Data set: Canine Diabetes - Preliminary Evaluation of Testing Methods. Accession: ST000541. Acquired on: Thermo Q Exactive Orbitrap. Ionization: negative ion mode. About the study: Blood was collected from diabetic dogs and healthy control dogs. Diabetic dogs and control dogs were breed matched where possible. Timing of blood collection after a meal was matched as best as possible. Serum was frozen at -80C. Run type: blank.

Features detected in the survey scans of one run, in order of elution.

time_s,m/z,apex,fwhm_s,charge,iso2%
941,186.078,8.0e4,1,-,-
941,138.067,7.7e4,2,-,-
941,175.062,7.6e4,1,-,-
941,149.047,7.1e4,2,-,-
941,150.067,7.0e4,1,-,-
941,172.063,6.7e4,2,-,-
941,105.045,6.2e4,9,-,-
941,161.046,6.0e4,2,-,-
941,194.974,5.7e4,1,-,-
941,95.025,5.7e4,2,-,-
941,134.072,5.4e4,2,-,-
941,125.036,5.4e4,1,-,-
941,184.063,5.0e4,1,-,-
941,144.057,5.0e4,1,-,-
941,202.073,4.9e4,1,-,-
941,82.041,4.7e4,3,-,-
941,155.036,4.6e4,1,-,-
941,158.047,4.5e4,3,-,-
941,121.040,4.4e4,1,-,-
941,177.078,4.4e4,1,-,-
941,189.078,4.0e4,1,-,-
941,146.072,3.9e4,2,-,-
941,198.078,3.9e4,1,-,-
941,160.063,3.8e4,2,-,-
941,187.062,3.6e4,2,-,-
941,169.052,3.6e4,1,-,-
941,162.067,3.5e4,2,-,-
941,97.041,3.5e4,1,-,-
941,140.047,3.2e4,4,-,-
941,173.047,3.2e4,2,-,-
941,135.031,3.1e4,2,-,-
941,156.057,3.0e4,2,-,-
941,170.047,3.0e4,2,-,-
941,173.083,3.0e4,2,-,-
941,216.089,3.0e4,2,-,-
941,146.036,3.0e4,4,-,-
941,108.057,3.0e4,2,-,-
941,188.058,2.9e4,2,-,-
941,190.073,2.9e4,3,-,-
941,225.089,2.7e4,2,-,-
941,161.083,2.6e4,2,-,-
941,196.063,2.5e4,2,-,-
941,160.052,2.5e4,2,-,-
941,96.056,2.5e4,1,-,-
941,165.078,2.4e4,1,-,-
941,159.031,2.4e4,4,-,-
941,213.089,2.4e4,2,-,-
941,123.020,2.3e4,2,-,-
941,90.009,1.5e5,1,-,-
941,104.025,9.9e4,2,-,-
941,82.029,4.9e4,2,-,-
941,164.047,4.6e4,1,-,-
941,80.025,4.1e4,2,-,-
941,111.020,3.8e4,4,-,-
941,113.035,3.4e4,3,-,-
941,147.031,2.7e4,1,-,-
941,127.051,2.5e4,2,-,-
941,127.897,2.4e4,1,-,-
941,214.073,2.3e4,2,-,-
941,923.582,3.4e4,15,-,-
941,329.233,2.6e4,4,-,-
941,130.878,2.6e4,5,-,-
941,225.796,2.4e4,1,-,-
942,90.009,6.9e4,1,-,-
942,223.798,3.4e4,3,-,-
942,121.041,2.9e4,1,-,-
942,125.929,2.4e4,2,-,-
942,794.541,2.8e4,2,-,-
943,733.550,4.0e4,11,-,-
943,896.478,3.6e4,40,-,-
943,825.548,1.3e5,66,-,-
943,318.779,5.4e4,111,-,-
943,83.930,3.3e4,4,-,-
943,926.521,1.3e5,147,-,-
943,116.795,7.9e4,3,-,-
943,117.061,1.2e5,2,1,-
944,116.798,8.5e4,2,-,-
945,320.891,2.7e4,2,-,-
945,196.902,2.3e4,2,-,-
945,185.916,9.0e4,205,-,-
945,330.899,2.3e4,3,-,-
946,143.036,9.1e4,29,-,-
946,82.029,3.0e4,1,-,-
946,98.906,2.3e4,1,-,-
946,80.974,6.4e4,1,-,-
946,904.529,2.3e4,4,-,-
947,119.924,3.1e4,8,-,-
947,186.078,7.9e4,1,-,-
947,198.078,5.0e4,1,-,-
947,160.063,4.6e4,1,-,-
947,155.036,4.5e4,2,-,-
947,187.062,4.1e4,2,-,-
947,134.072,4.0e4,1,-,-
947,173.083,4.0e4,1,-,-
947,169.052,3.6e4,3,-,-
947,170.047,3.5e4,1,-,-
947,177.078,3.4e4,4,-,-
947,182.047,3.3e4,2,-,-
947,150.031,2.7e4,2,-,-
948,88.004,2.6e4,4,-,-
948,375.132,3.5e4,2,-,-
948,338.761,3.2e4,26,-,-
948,97.041,2.8e4,5,-,-
948,90.009,8.1e4,1,-,-
948,104.025,7.9e4,1,-,-
948,119.933,6.0e4,163,-,-
949,138.971,3.1e4,3,-,-
949,927.525,7.9e4,149,-,-
950,112.954,2.4e4,5,-,-
950,184.063,5.7e4,2,-,-
950,121.040,3.9e4,2,-,-
950,83.930,3.6e4,6,-,-
950,161.083,3.2e4,2,-,-
950,202.073,3.0e4,2,-,-
950,135.068,2.6e4,2,-,-
950,213.089,2.5e4,5,-,-
950,232.932,3.3e4,1,-,-
951,108.020,8.8e4,2,-,-
951,159.067,8.5e4,2,-,-
951,90.009,7.9e4,1,-,-
951,147.067,7.5e4,2,-,-
951,172.063,6.9e4,2,-,-
951,104.025,6.9e4,1,-,-
951,150.067,6.7e4,1,-,-
951,158.047,6.2e4,1,-,-
951,177.078,4.6e4,1,-,-
951,155.036,4.2e4,1,-,-
951,144.057,3.8e4,2,-,-
951,198.078,3.7e4,2,-,-
951,146.055,3.7e4,1,-,-
951,170.047,3.6e4,2,-,-
951,189.078,3.5e4,2,-,-
951,190.073,3.4e4,2,-,-
951,160.063,3.4e4,2,-,-
951,162.067,3.4e4,2,-,-
951,156.057,3.1e4,3,-,-
951,160.052,3.0e4,2,-,-
951,196.063,2.7e4,2,-,-
951,82.029,2.6e4,1,-,-
951,173.083,2.6e4,4,-,-
951,159.031,2.5e4,2,-,-
951,144.032,2.4e4,3,-,-
951,214.073,2.3e4,2,-,-
951,111.020,2.8e4,3,-,-
951,116.895,1.5e5,4,-,-
951,132.900,1.5e5,130,-,-
951,320.775,2.4e4,5,-,-
951,142.982,2.6e4,5,-,-
952,161.914,2.9e4,3,-,-
952,840.579,2.7e4,2,-,-
952,116.962,1.6e5,2,1,-
952,116.795,1.3e5,2,-,-
952,792.534,2.6e4,3,-,-
953,117.064,3.6e4,2,-,-
953,117.060,1.5e5,3,1,7
953,219.853,5.6e4,122,-,-
953,175.887,3.0e4,4,-,-
953,91.094,2.6e4,3,-,-
953,174.926,3.5e4,3,-,-
953,288.837,3.4e4,11,-,-
954,116.798,7.8e4,2,-,-
954,116.895,1.5e5,2,-,-
954,766.536,3.2e4,2,-,-
954,112.999,9.1e4,3,-,-
954,922.579,6.2e4,125,-,-
954,90.009,6.1e4,3,-,-
954,184.063,3.0e4,2,-,-
955,818.537,2.5e4,1,-,-
955,137.892,1.3e5,106,-,-
956,90.009,9.8e4,1,-,-
956,100.905,2.4e4,3,-,-
957,205.966,1.5e5,7,-,-
957,118.041,1.5e5,1,-,-
957,148.052,1.4e5,1,-,-
957,121.052,1.3e5,2,-,-
957,171.068,9.7e4,1,-,-
957,107.025,9.3e4,1,-,-
957,108.020,9.2e4,3,-,-
957,147.067,8.8e4,1,-,-
957,159.067,8.5e4,1,-,-
957,119.036,7.9e4,29,-,-
957,186.079,7.7e4,1,-,-
957,194.974,7.7e4,1,-,-
957,175.062,7.6e4,1,-,-
957,172.063,7.3e4,1,-,-
957,138.067,6.9e4,1,-,-
957,161.047,6.8e4,2,-,-
957,150.067,6.4e4,1,-,-
957,191.057,6.0e4,1,-,-
957,134.072,5.7e4,1,-,-
957,155.036,5.3e4,1,-,-
957,142.041,5.2e4,2,-,-
957,164.047,4.9e4,2,-,-
957,177.078,4.8e4,2,-,-
957,198.078,4.8e4,1,-,-
957,184.063,4.8e4,1,-,-
957,121.040,4.6e4,1,-,-
957,162.067,4.5e4,1,-,-
957,202.073,4.5e4,1,-,-
957,161.083,4.4e4,1,-,-
957,140.047,4.1e4,2,-,-
957,190.073,4.0e4,1,-,-
957,187.062,3.7e4,1,-,-
957,160.052,3.6e4,2,-,-
957,189.078,3.4e4,1,-,-
957,141.021,3.4e4,2,-,-
957,169.052,3.4e4,3,-,-
957,182.047,3.3e4,2,-,-
957,210.078,3.3e4,3,-,-
957,225.089,3.3e4,2,-,-
957,113.036,3.2e4,2,-,-
957,146.036,3.2e4,1,-,-
957,135.068,3.1e4,1,-,-
957,173.047,3.0e4,1,-,-
957,127.051,2.9e4,1,-,-
957,216.089,2.8e4,1,-,-
957,213.089,2.8e4,1,-,-
957,160.063,2.7e4,3,-,-
957,117.060,1.1e5,3,-,-
957,104.025,9.5e4,1,-,-
957,95.025,5.6e4,1,-,-
957,82.029,3.6e4,2,-,-
957,80.025,3.2e4,1,-,-
957,146.072,3.2e4,3,-,-
957,147.031,2.4e4,1,-,-
957,354.829,3.1e4,19,-,-
957,116.795,9.0e4,2,-,-
958,116.895,1.6e5,7,-,-
958,135.031,3.4e4,4,-,-
958,108.040,2.5e4,4,-,-
958,144.056,4.7e4,2,-,-
958,297.243,2.5e4,1,-,-
958,185.083,2.4e4,3,-,-
958,90.933,9.5e4,60,-,-
958,90.009,4.3e4,1,-,-
958,150.031,3.0e4,4,-,-
958,146.055,2.3e4,4,-,-
959,196.972,3.0e4,2,-,-
959,121.041,2.8e4,2,-,-
959,137.035,2.8e4,1,-,-
959,180.923,2.7e4,4,-,-
959,214.910,2.4e4,2,-,-
959,152.046,2.3e4,3,-,-
959,90.980,2.7e4,2,-,-
959,766.540,2.6e4,3,-,-
959,182.047,2.6e4,1,-,-
959,189.078,2.6e4,1,-,-
959,258.845,3.2e4,6,-,-
960,928.527,3.8e4,8,-,-
960,116.963,1.5e5,5,-,-
960,845.564,2.9e4,4,-,-
960,842.546,3.0e4,2,-,-
960,184.063,4.7e4,1,-,-
960,164.047,3.5e4,3,-,-
960,82.029,3.5e4,1,-,-
960,182.047,3.1e4,2,-,-
960,342.855,3.0e4,3,-,-
960,173.083,3.0e4,2,-,-
960,146.036,2.9e4,2,-,-
960,97.041,2.6e4,1,-,-
960,183.068,2.3e4,3,-,-
960,112.052,2.3e4,3,-,-
961,90.009,7.9e4,1,-,-
961,95.025,3.4e4,1,-,-
961,80.025,2.6e4,1,-,-
961,220.849,1.5e5,189,-,-
961,116.795,8.7e4,2,-,-
961,215.858,2.7e4,3,-,-
961,117.060,1.2e5,2,1,-
961,116.798,8.7e4,2,-,-
961,90.980,2.4e4,5,-,-
962,881.610,3.8e4,8,-,-
963,286.841,7.9e4,117,-,-
963,284.841,4.0e4,14,-,-
963,112.998,8.2e4,2,-,-
963,90.009,4.6e4,2,-,-
963,201.906,4.1e4,93,-,-
963,83.930,2.9e4,2,-,-
964,116.962,1.5e5,5,-,-
964,221.849,2.7e4,4,-,-
964,792.534,3.5e4,4,-,-
964,100.905,2.3e4,3,-,-
964,138.971,3.5e4,3,-,-
965,134.072,5.6e4,1,-,-
965,184.063,3.7e4,3,-,-
965,155.036,3.6e4,2,-,-
965,198.078,3.5e4,2,-,-
965,173.083,3.3e4,2,-,-
965,162.067,3.2e4,1,-,-
965,161.083,2.8e4,2,-,-
965,160.052,2.5e4,2,-,-
965,117.061,9.1e4,2,-,-
965,209.919,2.6e4,2,-,-
965,116.795,6.6e4,3,-,-
966,176.859,5.1e4,98,-,-
966,150.998,2.7e4,6,-,-
967,91.030,8.6e4,20,-,-
967,163.931,2.6e4,2,-,-
967,82.029,4.0e4,3,-,-
967,216.089,2.4e4,4,-,-
967,174.926,2.8e4,9,-,-
967,293.177,2.6e4,6,-,-
967,872.563,2.5e4,4,-,-
967,210.078,2.5e4,5,-,-
968,174.863,1.2e5,192,-,-
968,90.009,7.6e4,2,-,-
968,801.548,2.5e4,2,-,-
968,225.796,2.3e4,2,-,-
968,80.025,2.8e4,2,-,-
968,135.068,2.3e4,1,-,-
968,332.846,4.3e4,28,-,-
968,161.914,3.1e4,3,-,-
969,320.891,2.7e4,1,-,-
969,117.060,1.2e5,1,-,-
969,257.845,9.1e4,150,-,-
969,116.798,6.9e4,1,-,-
970,842.545,2.9e4,2,-,-
970,221.800,2.5e4,1,-,-
970,117.060,9.7e4,3,-,-
971,116.795,1.1e5,2,-,-
971,83.930,3.6e4,4,-,-
971,134.036,1.4e5,4,-,-
971,124.052,1.3e5,9,-,-
971,205.966,1.3e5,10,-,-
971,138.067,5.9e4,7,-,-
971,90.009,5.9e4,3,-,-
971,125.036,4.7e4,3,-,-
971,196.972,3.7e4,4,-,-
971,101.941,3.3e4,20,-,-
971,161.083,3.2e4,2,-,-
971,146.055,2.8e4,3,-,-
971,96.056,2.6e4,1,-,-
971,90.980,2.5e4,4,-,-
971,146.047,2.3e4,4,-,-
972,198.078,4.6e4,3,-,-
972,187.062,3.9e4,2,-,-
972,173.047,3.7e4,1,-,-
972,135.068,3.6e4,2,-,-
972,329.233,2.8e4,2,-,-
972,118.041,1.6e5,3,-,-
972,121.052,1.4e5,4,-,-
972,148.052,1.3e5,4,-,-
972,159.068,1.2e5,3,-,-
972,186.078,9.3e4,3,-,-
972,155.036,9.2e4,1,-,-
972,147.067,8.7e4,3,-,-
972,172.063,8.4e4,3,-,-
972,175.062,7.8e4,3,-,-
972,150.067,7.4e4,3,-,-
972,141.021,6.9e4,2,-,-
972,184.063,6.7e4,2,-,-
972,144.057,6.6e4,2,-,-
972,134.072,6.5e4,3,-,-
972,161.046,6.4e4,4,-,-
972,191.057,6.2e4,3,-,-
972,120.020,5.8e4,3,-,-
972,202.073,5.5e4,1,-,-
972,177.078,5.4e4,2,-,-
972,164.047,5.3e4,3,-,-
972,189.078,5.2e4,2,-,-
972,173.083,4.8e4,2,-,-
972,160.063,4.8e4,2,-,-
972,121.041,4.8e4,3,-,-
972,170.047,4.5e4,1,-,-
972,210.078,4.5e4,2,-,-
972,169.052,4.5e4,2,-,-
972,182.047,4.3e4,1,-,-
972,188.058,4.1e4,2,-,-
972,159.031,4.1e4,1,-,-
972,196.063,4.0e4,2,-,-
972,156.057,3.9e4,2,-,-
972,216.089,3.9e4,2,-,-
972,147.031,3.9e4,2,-,-
972,160.052,3.8e4,2,-,-
972,225.089,3.7e4,2,-,-
972,190.073,3.7e4,3,-,-
972,214.073,3.7e4,2,-,-
972,162.067,3.6e4,3,-,-
972,199.074,3.6e4,2,-,-
972,140.047,3.6e4,3,-,-
972,146.036,3.6e4,3,-,-
972,211.074,3.5e4,1,-,-
972,146.072,3.5e4,2,-,-
972,185.083,3.4e4,3,-,-
972,132.021,3.4e4,2,-,-
972,113.035,3.3e4,4,-,-
972,200.094,3.3e4,2,-,-
972,167.037,3.1e4,1,-,-
972,237.089,2.9e4,3,-,-
972,200.058,2.9e4,3,-,-
972,183.067,2.8e4,3,-,-
972,207.935,2.7e4,4,-,-
972,201.078,2.7e4,2,-,-
972,135.057,2.6e4,2,-,-
972,115.030,2.5e4,2,-,-
972,127.051,2.5e4,2,-,-
972,168.031,2.4e4,2,-,-
972,117.063,7.3e4,2,-,-
973,194.973,7.6e4,4,-,-
973,213.089,2.9e4,2,-,-
